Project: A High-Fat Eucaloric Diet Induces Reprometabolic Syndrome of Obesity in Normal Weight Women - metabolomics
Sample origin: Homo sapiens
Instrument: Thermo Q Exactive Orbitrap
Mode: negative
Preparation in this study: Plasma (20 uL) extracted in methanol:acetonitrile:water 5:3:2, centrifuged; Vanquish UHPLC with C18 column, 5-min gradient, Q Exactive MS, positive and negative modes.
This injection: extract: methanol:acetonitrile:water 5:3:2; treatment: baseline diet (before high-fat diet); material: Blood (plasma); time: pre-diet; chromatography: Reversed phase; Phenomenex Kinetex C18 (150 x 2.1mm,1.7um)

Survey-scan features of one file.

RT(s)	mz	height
29	494.551	4.2e5
30	164.011	4.9e8
30	329.031	6.5e7
30	166.007	1.0e7
30	173.499	4.7e6
30	165.009	3.1e6
30	164.509	2.8e6
30	284.033	2.3e6
30	143.081	2.2e6
30	659.069	2.1e6
30	333.024	1.2e6
30	183.516	9.1e5
30	130.032	8.5e5
30	172.008	6.6e5
30	171.000	5.7e5
30	88.038	4.1e5
30	319.008	2.1e6
30	272.065	1.2e6
30	86.023	1.1e6
30	639.095	7.7e5
30	351.998	7.3e5
30	273.073	4.9e5
31	291.084	2.4e8
31	145.037	6.7e7
31	123.042	1.9e7
31	145.539	7.7e6
31	389.051	5.9e6
31	261.073	5.6e6
31	143.081	3.6e6
31	158.105	2.7e6
31	114.055	2.6e6
31	621.122	2.6e6
31	96.968	2.4e6
31	289.068	2.0e6
31	353.011	1.8e6
31	187.072	1.8e6
31	123.544	1.7e6
31	201.088	1.6e6
31	112.936	1.3e6
31	583.175	1.1e6
31	176.001	1.1e6
31	116.034	1.0e6
31	202.095	9.6e5
31	158.045	7.7e5
31	101.047	6.9e5
31	72.771	6.5e5
31	88.039	6.3e5
31	426.997	6.1e5
31	100.039	5.8e5
31	405.028	5.5e5
31	605.144	4.2e5
31	156.022	5.5e7
31	96.959	1.7e7
31	157.021	8.0e6
31	98.954	8.2e5
31	160.024	5.7e5
31	245.078	4.6e5
31	173.008	4.4e5
31	313.053	2.1e7
31	191.019	9.0e6
31	233.078	3.4e6
31	636.086	1.4e6
31	247.094	9.2e5
31	157.522	6.9e5
31	185.056	4.7e5
31	268.055	4.1e5
32	215.067	9.7e6
32	96.968	8.3e6
32	132.029	5.6e6
32	672.063	1.1e6
32	643.091	1.0e6
32	78.958	7.7e5
33	427.009	1.6e6
33	144.869	1.0e6
33	70.945	9.6e5
33	130.956	8.5e5
33	674.034	4.9e5
33	411.031	4.8e5
33	343.995	1.4e8
33	96.968	1.6e7
33	342.000	9.1e6
33	134.894	3.9e6
33	359.990	1.3e6
33	78.958	1.2e6
33	146.866	9.1e5
33	477.950	8.6e5
33	365.004	5.7e5
33	85.999	4.2e5
33	82.970	4.2e5
33	342.988	4.2e5
34	132.945	3.9e6
34	134.942	1.3e6
34	80.973	9.4e5
34	379.972	1.1e7
34	132.029	7.4e6
34	346.000	2.7e6
34	146.045	2.7e6
34	128.034	2.1e6
34	195.976	2.1e6
34	203.067	2.0e6
